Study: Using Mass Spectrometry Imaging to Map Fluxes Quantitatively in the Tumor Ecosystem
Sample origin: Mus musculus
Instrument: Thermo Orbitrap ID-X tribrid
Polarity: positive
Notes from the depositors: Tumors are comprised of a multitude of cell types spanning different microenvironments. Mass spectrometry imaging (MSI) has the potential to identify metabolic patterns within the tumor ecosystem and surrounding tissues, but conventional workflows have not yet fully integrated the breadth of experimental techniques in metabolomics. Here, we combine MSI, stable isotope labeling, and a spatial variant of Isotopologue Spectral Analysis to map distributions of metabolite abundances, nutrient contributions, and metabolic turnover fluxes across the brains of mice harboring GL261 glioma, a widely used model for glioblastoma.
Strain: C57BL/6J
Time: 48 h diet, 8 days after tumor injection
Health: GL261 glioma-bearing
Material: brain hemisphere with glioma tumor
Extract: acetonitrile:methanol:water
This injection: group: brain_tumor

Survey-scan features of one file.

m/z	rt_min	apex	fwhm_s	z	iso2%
106.052	11.02	2.6e3	14	-	-
454.829	11.02	2.1e3	18	-	-
212.212	11.02	2.0e3	61	-	-
84.081	11.05	4.5e4	14	1	-
136.062	11.05	2.6e4	231	-	-
499.041	11.05	1.9e4	14	-	-
130.085	11.05	1.5e4	8	-	-
84.080	11.05	1.1e4	16	-	-
521.023	11.05	1.0e4	16	-	-
112.051	11.05	1.0e4	43	-	-
323.077	11.05	8.8e3	14	-	-
345.059	11.05	8.2e3	16	-	-
72.081	11.05	7.2e3	16	-	-
100.076	11.05	7.0e3	10	-	-
95.060	11.05	7.0e3	22	-	-
522.986	11.05	6.1e3	16	-	-
696.987	11.05	6.0e3	14	-	-
129.102	11.05	5.4e3	12	-	-
93.045	11.05	4.5e3	10	-	-
698.950	11.05	4.2e3	16	-	-
171.149	11.05	4.0e3	124	-	-
116.002	11.05	3.7e3	14	-	-
103.131	11.05	3.5e3	24	-	-
151.096	11.05	3.3e3	110	-	-
191.077	11.05	3.0e3	14	-	-
96.081	11.05	2.8e3	33	-	-
149.060	11.05	2.6e3	53	-	-
91.029	11.08	4.1e4	114	1	-
138.091	11.08	2.1e4	206	-	-
145.134	11.08	2.0e4	210	-	-
202.180	11.08	1.9e4	88	-	-
123.964	11.08	1.2e4	24	-	-
121.086	11.08	1.1e4	29	-	-
130.109	11.08	8.9e3	16	-	-
190.107	11.08	8.8e3	31	-	-
544.969	11.08	6.2e3	12	-	-
367.041	11.08	4.9e3	12	-	-
543.005	11.08	4.9e3	16	-	-
191.103	11.08	4.4e3	12	-	-
148.060	11.08	3.8e3	16	-	-
720.933	11.08	3.2e3	16	-	-
317.015	11.08	2.6e3	147	-	-
155.070	11.08	2.6e3	26	-	-
198.124	11.08	2.1e3	45	-	-
146.980	11.11	5.5e4	37	-	-
152.071	11.11	6.7e3	14	-	-
111.092	11.11	6.3e3	71	-	-
111.055	11.11	6.2e3	29	-	-
93.040	11.11	6.2e3	29	-	-
113.071	11.11	4.0e3	16	-	-
151.061	11.11	3.8e3	14	-	-
128.082	11.11	3.1e3	77	-	-
154.061	11.11	2.2e3	108	-	-
139.123	11.15	1.3e4	29	-	-
80.049	11.15	1.3e4	88	-	-
131.118	11.15	6.6e3	12	-	-
88.076	11.15	6.6e3	6	-	-
99.055	11.15	5.6e3	12	-	-
84.044	11.15	4.1e3	20	-	-
101.071	11.15	3.0e3	51	-	-
81.045	11.18	4.6e4	33	-	-
104.107	11.18	1.1e4	10	-	-
89.060	11.18	5.8e3	18	-	-
157.028	11.18	5.4e3	24	-	-
206.154	11.18	4.0e3	18	-	-
115.123	11.18	3.2e3	31	-	-
113.034	11.18	1.9e3	65	-	-
352.928	11.21	2.7e4	14	-	-
173.478	11.21	1.0e4	35	-	-
110.071	11.21	6.1e3	20	-	-
195.123	11.21	4.9e3	51	-	-
191.091	11.21	4.4e3	37	-	-
93.045	11.21	4.4e3	14	-	-
86.096	11.21	4.1e3	10	-	-
166.086	11.21	3.8e3	39	-	-
137.046	11.21	3.7e3	119	-	-
124.076	11.21	2.7e3	102	-	-
332.186	11.21	2.3e3	18	-	-
130.109	11.24	1.4e4	16	-	-
83.060	11.24	8.2e3	29	-	-
116.143	11.24	5.1e3	39	-	-
214.927	11.24	5.0e3	63	-	-
196.133	11.24	2.0e3	53	-	-
72.081	11.28	6.3e3	31	-	-
99.055	11.28	4.8e3	8	-	-
74.060	11.28	3.5e3	22	-	-
203.139	11.28	3.4e3	102	-	-
102.055	11.28	3.2e3	14	-	-
217.997	11.28	2.1e3	57	-	-
590.800	11.28	2.0e3	16	-	-
92.036	11.31	4.6e4	26	-	-
74.096	11.31	4.4e4	35	-	-
79.041	11.31	1.4e4	45	-	-
236.934	11.31	6.6e3	24	-	-
139.018	11.31	4.6e3	22	-	-
284.197	11.31	2.9e3	143	-	-
114.091	11.34	6.7e3	8	-	-
123.080	11.34	4.5e3	28	-	-
84.044	11.34	4.0e3	26	-	-
159.113	11.34	3.4e3	16	-	-
244.191	11.34	2.0e3	31	-	-
146.980	11.38	5.1e4	29	-	-
175.116	11.38	1.5e4	8	-	-
454.858	11.38	9.4e3	223	-	-
163.133	11.38	4.4e3	16	-	-
134.012	11.38	2.6e3	135	-	-
199.180	11.41	5.5e3	31	-	-
89.060	11.41	4.7e3	10	-	-
397.993	11.41	3.3e3	49	-	-
86.060	11.44	5.6e3	29	-	-
144.066	11.44	4.4e3	53	-	-
158.092	11.44	3.5e3	8	-	-
130.098	11.44	2.5e3	16	-	-
280.993	11.44	2.2e3	33	-	-
204.089	11.44	2.1e3	18	-	-
175.117	11.47	3.0e4	16	-	-
83.060	11.47	6.7e3	20	-	-
880.827	11.47	3.8e3	43	-	-
99.055	11.47	3.8e3	16	-	-
105.055	11.47	3.4e3	14	-	-
118.086	11.47	3.4e3	18	-	-
90.055	11.47	3.3e3	65	-	-
70.065	11.47	3.0e3	16	-	-
78.009	11.47	2.6e3	10	-	-
156.102	11.47	2.3e3	124	-	-
146.081	11.47	2.3e3	110	-	-
212.092	11.51	5.6e4	33	-	-
190.107	11.51	1.0e4	22	-	-
116.071	11.51	7.7e3	22	-	-
131.118	11.51	6.6e3	18	-	-
100.076	11.51	6.5e3	24	-	-
132.102	11.51	6.0e3	31	-	-
89.060	11.51	6.0e3	16	-	-
125.071	11.51	4.4e3	26	-	-
151.061	11.51	3.7e3	29	-	-
126.055	11.51	3.6e3	22	-	-
136.076	11.51	2.8e3	114	-	-
252.144	11.51	2.7e3	81	-	-
111.080	11.51	2.6e3	176	-	-
176.116	11.51	2.6e3	10	-	-
376.921	11.51	2.2e3	31	-	-
180.102	11.51	2.2e3	71	-	-
588.838	11.51	1.9e3	22	-	-
178.975	11.54	1.3e4	90	-	-
189.135	11.54	6.7e3	14	-	-
123.100	11.54	5.2e3	29	-	-
390.891	11.54	2.8e3	149	-	-
588.827	11.54	1.9e3	12	-	-
103.075	11.57	6.5e3	8	-	-
152.082	11.57	4.4e3	26	-	-
141.051	11.57	4.0e3	51	-	-
152.057	11.57	3.5e3	18	-	-
125.107	11.57	2.9e3	24	-	-
273.955	11.60	6.6e3	100	-	-
157.028	11.60	5.9e3	24	-	-
184.073	11.60	5.2e3	22	-	-
163.133	11.60	5.1e3	22	-	-
110.071	11.60	4.9e3	18	-	-
148.060	11.60	4.0e3	22	-	-
375.921	11.60	2.1e3	49	-	-
151.087	11.60	2.0e3	73	-	-
213.073	11.64	3.7e3	55	-	-
123.040	11.64	2.9e3	57	-	-
113.107	11.67	6.1e3	16	-	-
111.055	11.67	4.5e3	27	-	-
74.060	11.67	3.5e3	12	-	-
83.060	11.70	6.8e3	16	-	-
132.102	11.70	6.2e3	16	-	-
176.965	11.70	6.2e3	22	-	-
103.075	11.70	5.0e3	8	-	-
206.154	11.70	3.7e3	33	-	-
528.886	11.70	3.2e3	35	-	-
276.926	11.70	2.2e3	49	-	-
160.076	11.74	5.4e3	10	-	-
123.100	11.74	4.2e3	8	-	-
118.065	11.77	3.3e3	31	-	-
105.055	11.77	3.3e3	20	-	-
416.864	11.77	2.6e3	137	-	-
204.089	11.77	2.1e3	16	-	-
202.177	11.77	2.0e3	43	-	-
236.934	11.80	8.3e3	77	-	-
374.910	11.80	4.9e3	81	-	-
113.071	11.80	4.1e3	20	-	-
75.100	11.80	3.3e3	16	-	-
125.071	11.80	3.3e3	12	-	-
118.086	11.80	2.9e3	16	-	-
214.087	11.80	2.8e3	45	-	-
629.838	11.80	2.7e3	128	-	-
551.885	11.80	2.0e3	43	-	-
190.107	11.83	9.9e3	29	-	-
139.018	11.83	4.9e3	29	-	-
116.071	11.83	4.9e3	8	-	-
86.096	11.83	4.5e3	31	-	-
202.924	11.83	3.8e3	37	-	-
102.055	11.83	3.3e3	33	-	-
72.081	11.87	6.0e3	33	-	-
86.060	11.87	5.9e3	16	-	-
89.060	11.87	5.6e3	18	-	-
111.092	11.87	4.9e3	39	-	-
128.071	11.87	4.4e3	41	-	-
184.073	11.87	4.0e3	22	-	-
91.054	11.87	3.7e3	18	-	-
109.076	11.87	3.3e3	53	-	-
118.123	11.87	2.5e3	43	-	-
530.903	11.87	2.2e3	53	-	-
588.838	11.87	2.2e3	22	-	-
196.133	11.87	2.1e3	22	-	-
416.873	11.90	3.1e4	229	-	-
123.100	11.90	5.1e3	24	-	-
128.082	11.90	3.0e3	18	-	-
110.060	11.90	2.8e3	18	-	-
81.045	11.93	3.7e4	22	-	-
103.075	11.93	5.9e3	22	-	-
99.055	11.93	5.9e3	26	-	-
113.107	11.93	5.9e3	10	-	-
126.055	11.93	3.7e3	10	-	-
98.071	11.93	2.1e3	51	-	-
176.967	11.96	3.7e4	10	-	-
160.076	11.96	1.3e4	18	-	-
152.071	11.96	5.0e3	16	-	-
163.133	11.96	4.2e3	18	-	-
498.822	11.96	3.2e3	94	-	-
152.082	12.00	4.3e3	45	-	-
259.975	12.00	2.4e3	33	-	-
212.092	12.03	5.2e4	22	-	-
194.085	12.03	3.3e4	75	-	-
258.920	12.03	1.5e4	227	-	-
113.107	12.03	7.6e3	24	-	-
88.076	12.03	7.2e3	26	-	-
162.009	12.03	7.0e3	14	-	-
100.076	12.03	6.8e3	12	-	-
191.091	12.03	6.5e3	41	-	-
116.002	12.03	5.5e3	28	-	-
123.080	12.03	5.3e3	37	-	-
156.077	12.03	4.8e3	20	-	-
116.143	12.03	4.2e3	20	-	-
151.061	12.03	3.9e3	18	-	-
128.953	12.03	3.8e3	18	-	-
101.071	12.03	3.8e3	12	-	-
118.086	12.03	3.7e3	31	-	-
118.065	12.03	2.9e3	14	-	-
100.039	12.03	2.5e3	51	-	-
124.076	12.03	2.0e3	29	-	-
253.965	12.06	1.2e4	265	-	-
270.148	12.06	9.2e3	112	-	-
158.154	12.06	6.7e3	28	-	-
86.060	12.06	6.6e3	10	-	-
103.956	12.06	5.8e3	37	-	-
116.071	12.06	5.7e3	18	-	-
115.087	12.06	5.7e3	20	-	-
139.018	12.06	5.6e3	16	-	-
170.118	12.06	4.6e3	81	-	-
206.154	12.06	4.6e3	30	-	-
100.112	12.06	4.5e3	10	-	-
97.991	12.06	4.3e3	47	-	-
91.054	12.06	4.2e3	12	-	-
175.119	12.06	3.5e3	37	-	-
154.061	12.06	2.5e3	37	-	-
454.829	12.06	2.0e3	63	-	-
95.060	12.10	6.2e3	24	-	-
152.071	12.10	5.5e3	14	-	-
110.071	12.10	3.9e3	33	-	-
195.123	12.10	3.8e3	30	-	-
184.073	12.10	3.5e3	24	-	-
167.154	12.10	2.0e3	18	-	-
79.042	12.13	3.9e4	31	1	-
173.478	12.13	8.3e3	20	-	-
104.107	12.13	6.4e3	14	-	-
116.143	12.13	4.3e3	12	-	-
86.096	12.13	4.2e3	22	-	-
199.987	12.13	4.1e3	18	-	-
151.096	12.13	3.3e3	35	-	-
132.065	12.13	3.1e3	84	-	-
238.935	12.13	2.6e3	118	-	-
252.144	12.13	2.0e3	10	-	-
276.930	12.16	2.2e4	227	-	-
314.915	12.16	7.1e3	204	-	-
132.102	12.16	5.9e3	22	-	-
103.075	12.16	5.8e3	20	-	-
199.180	12.16	4.3e3	41	-	-
105.054	12.16	2.3e3	16	-	-
259.117	12.16	2.2e3	24	-	-
232.929	12.16	2.1e3	10	-	-
162.009	12.19	5.6e3	28	-	-
90.055	12.19	3.8e3	49	-	-
322.186	12.19	2.1e3	104	-	-
139.123	12.23	1.1e4	49	-	-
214.927	12.23	4.9e3	47	-	-
97.065	12.23	2.1e3	63	-	-
146.980	12.26	5.3e4	12	-	-
163.133	12.26	4.8e3	20	-	-
354.908	12.26	4.7e3	84	-	-
96.044	12.26	4.6e3	43	-	-
164.007	12.26	2.9e3	63	-	-
200.957	12.26	2.8e3	204	-	-
355.954	12.26	2.2e3	69	-	-
169.086	12.26	2.1e3	55	-	-
104.037	12.29	7.3e3	20	-	-
93.040	12.29	5.0e3	8	-	-
111.092	12.29	4.3e3	20	-	-
97.076	12.29	3.2e3	80	-	-
91.054	12.29	3.1e3	10	-	-
126.055	12.29	3.1e3	8	-	-
435.930	12.29	2.1e3	51	-	-
190.107	12.33	8.1e3	14	-	-
128.071	12.33	4.3e3	35	-	-
93.045	12.33	3.6e3	22	-	-
151.061	12.33	3.3e3	22	-	-
98.060	12.33	2.8e3	49	-	-
472.830	12.33	2.6e3	24	-	-
81.045	12.36	3.5e4	22	-	-
100.076	12.36	8.3e3	30	-	-
123.100	12.36	5.7e3	16	-	-
412.873	12.36	3.9e3	100	-	-
277.926	12.36	2.4e3	100	-	-
89.060	12.39	5.6e3	33	-	-
199.180	12.39	4.9e3	14	-	-
152.057	12.39	3.6e3	45	-	-
134.081	12.39	2.1e3	83	-	-
158.154	12.42	7.3e3	18	-	-
86.096	12.42	4.9e3	16	-	-
116.143	12.42	4.7e3	37	-	-
100.112	12.42	4.2e3	24	-	-
173.081	12.42	4.1e3	47	-	-
222.029	12.42	3.6e3	163	-	-
130.966	12.42	3.5e3	73	-	-
199.987	12.42	3.5e3	16	-	-
374.895	12.42	3.3e3	43	-	-
198.124	12.42	2.9e3	102	-	-
290.269	12.42	2.6e3	39	-	-
190.067	12.42	2.5e3	77	-	-
376.921	12.42	2.1e3	53	-	-
436.847	12.42	2.0e3	18	-	-
74.096	12.46	3.5e4	62	-	-
173.477	12.46	1.2e4	37	-	-
114.091	12.46	8.5e3	103	-	-
131.118	12.46	7.5e3	43	-	-
72.081	12.46	6.3e3	24	-	-
104.107	12.46	6.1e3	14	-	-
113.107	12.46	5.8e3	35	-	-
86.060	12.46	5.7e3	20	-	-
130.050	12.46	4.8e3	47	-	-
113.071	12.46	4.6e3	30	-	-
102.055	12.46	3.3e3	12	-	-
127.087	12.46	3.2e3	22	-	-
115.123	12.46	3.1e3	20	-	-
194.117	12.46	3.1e3	71	-	-
91.054	12.46	3.0e3	10	-	-
159.061	12.46	2.3e3	43	-	-
152.107	12.46	2.3e3	78	-	-
127.050	12.46	2.2e3	27	-	-
213.092	12.46	2.1e3	35	-	-
190.107	12.49	1.2e4	12	-	-
123.964	12.49	1.1e4	53	-	-
596.809	12.49	1.1e4	190	-	-
398.875	12.49	7.6e3	43	-	-
88.076	12.49	6.9e3	22	-	-
772.773	12.49	6.2e3	118	-	-
234.077	12.49	6.0e3	79	-	-
276.144	12.49	5.4e3	37	-	-
188.070	12.49	5.2e3	65	-	-
494.851	12.49	5.1e3	212	-	-
118.065	12.49	4.5e3	24	-	-
148.060	12.49	3.8e3	28	-	-
206.154	12.49	3.4e3	26	-	-
151.097	12.49	3.2e3	20	-	-
120.081	12.49	3.1e3	33	-	-
189.123	12.49	3.0e3	31	-	-
158.081	12.49	2.4e3	110	-	-
299.959	12.49	2.3e3	20	-	-
551.885	12.49	2.1e3	35	-	-
96.081	12.49	2.1e3	55	-	-
204.088	12.49	2.0e3	16	-	-
139.123	12.52	1.2e4	22	-	-
177.975	12.52	1.2e4	24	-	-
112.051	12.52	1.0e4	24	-	-
132.102	12.52	6.6e3	14	-	-
236.909	12.52	3.8e3	37	-	-
110.060	12.52	3.8e3	53	-	-
120.065	12.52	3.1e3	202	-	-
126.091	12.52	3.0e3	206	-	-
105.070	12.52	3.0e3	27	-	-
112.087	12.52	2.4e3	18	-	-
149.060	12.52	2.1e3	33	-	-
92.032	12.52	2.0e3	14	-	-
93.040	12.55	5.2e3	22	-	-
170.117	12.55	4.5e3	10	-	-
159.113	12.55	3.4e3	161	-	-
144.066	12.55	3.0e3	27	-	-
69.033	12.55	2.7e3	26	-	-
98.984	12.59	2.8e4	18	-	-
111.092	12.59	6.1e3	14	-	-
173.081	12.59	5.5e3	8	-	-
139.018	12.59	5.4e3	16	-	-
152.082	12.59	4.0e3	18	-	-
125.107	12.59	3.4e3	41	-	-
142.086	12.59	3.1e3	59	-	-
112.076	12.59	2.5e3	187	-	-
403.232	12.59	2.2e3	16	-	-
416.864	12.59	2.1e3	18	-	-
